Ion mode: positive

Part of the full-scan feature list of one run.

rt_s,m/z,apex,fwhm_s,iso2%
506,169.978,1.4e1,5,-
506,299.242,1.1e1,5,-
506,199.995,7.2e0,4,-
507,115.965,1.7e1,8,-
507,143.963,1.6e1,4,-
508,143.957,1.1e1,6,-
508,362.250,7.1e0,4,-
508,100.508,1.7e1,7,-
508,117.957,1.0e1,7,-
508,149.958,7.8e0,8,-
508,165.985,7.1e0,5,-
509,303.881,8.1e0,6,-
510,100.512,1.8e1,6,-
510,165.992,9.7e0,4,-
511,182.987,1.3e1,3,-
511,169.985,1.2e1,5,-
512,111.988,2.2e1,5,-
512,100.014,8.9e0,2,-
512,112.519,8.1e0,15,-
512,172.000,1.3e1,3,-
513,142.983,1.0e1,4,-
513,126.956,7.1e0,6,-
513,158.006,2.1e1,5,-
513,143.964,1.1e1,3,-
514,387.190,9.1e0,5,-
514,110.522,8.1e0,6,-
514,102.008,6.1e0,4,-
515,114.972,9.5e0,6,-
515,113.058,9.1e0,3,-
515,241.887,1.9e1,5,-
515,387.173,8.1e0,6,-
516,117.966,8.3e0,7,-
517,139.988,2.1e1,10,-
517,112.959,1.6e1,8,-
518,258.895,1.4e1,7,-
518,141.004,1.3e1,4,-
520,169.980,2.1e1,11,-
520,112.521,1.1e1,5,-
520,243.886,7.1e0,6,-
520,102.032,9.1e0,8,-
